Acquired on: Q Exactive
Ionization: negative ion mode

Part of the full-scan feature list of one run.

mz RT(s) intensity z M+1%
186.017 434 1.9e5 - -
339.058 434 1.9e5 - -
415.074 434 1.8e5 - -
249.062 434 1.8e5 - -
74.025 434 1.8e5 - -
171.067 434 1.8e5 - -
259.130 434 1.7e5 - -
351.075 434 1.6e5 - -
361.059 434 1.4e5 - -
132.030 434 1.3e5 - -
349.042 434 1.2e5 - -
403.070 434 1.2e5 - -
406.068 434 1.2e5 - -
260.041 434 1.2e5 - -
141.020 434 1.1e5 - -
263.041 434 1.1e5 - -
421.080 434 1.1e5 - -
128.983 434 1.1e5 - -
275.022 434 1.0e5 - -
366.040 434 1.0e5 - -
161.046 434 9.9e4 - -
351.058 434 8.7e4 - -
271.057 434 8.6e4 - -
279.072 434 8.3e4 - -
180.990 434 7.8e4 - -
335.063 434 7.6e4 - -
300.037 434 7.2e4 - -
452.086 434 6.0e4 - -
321.028 434 5.8e4 - -
246.062 434 5.6e4 - -
286.057 434 5.6e4 - -
293.033 434 5.6e4 - -
244.047 434 5.4e4 - -
406.081 434 5.2e4 - -
520.083 434 5.1e4 - -
253.032 434 5.0e4 - -
509.079 434 4.8e4 - -
777.102 434 4.8e4 - -
263.058 434 4.8e4 - -
347.063 434 4.6e4 - -
387.038 434 4.5e4 - -
490.087 434 4.5e4 - -
480.104 434 4.2e4 - -
447.060 434 4.2e4 - -
367.070 436 1.8e5 1 7
441.070 436 1.2e5 1 15
436.055 436 7.1e4 - -
504.080 436 6.0e4 - -
509.096 436 4.9e4 - -
382.052 436 4.9e4 - -
375.058 436 4.5e4 - -
419.112 436 4.3e4 - -
189.041 436 4.7e5 - -
176.020 436 4.7e5 - -
130.999 436 4.2e5 - -
88.004 436 4.2e5 - -
114.033 436 2.6e5 - -
275.041 436 2.4e5 - -
113.036 436 2.3e5 - -
143.035 436 2.2e5 - -
159.030 436 2.2e5 - -
367.053 436 1.9e5 - -
154.015 436 1.8e5 - -
393.049 436 1.7e5 - -
348.039 436 1.5e5 - -
219.015 436 1.4e5 - -
395.048 436 1.3e5 - -
273.026 436 1.3e5 - -
157.015 436 1.3e5 - -
333.028 436 1.3e5 - -
323.026 436 1.3e5 - -
380.052 436 1.2e5 - -
188.021 436 1.1e5 - -
333.047 436 1.1e5 - -
389.054 436 1.1e5 - -
375.039 436 1.0e5 - -
201.004 436 9.2e4 - -
330.064 436 7.8e4 - -
359.074 436 7.5e4 - -
361.042 436 7.3e4 - -
186.041 436 6.2e4 - -
250.057 436 6.1e4 - -
290.088 436 5.8e4 - -
403.033 436 5.6e4 - -
345.084 436 5.5e4 - -
156.030 436 5.4e4 - -
174.017 436 5.4e4 - -
493.066 436 5.4e4 - -
439.077 436 5.4e4 - -
149.009 436 5.3e4 - -
215.068 436 5.2e4 - -
555.086 436 5.1e4 - -
490.103 436 4.3e4 - -
318.053 436 4.3e4 - -
345.047 437 2.4e5 1 6
273.073 437 2.3e5 - -
345.059 437 9.4e4 - -
322.042 437 4.2e4 - -
304.068 437 4.8e5 - -
245.031 437 3.6e5 - -
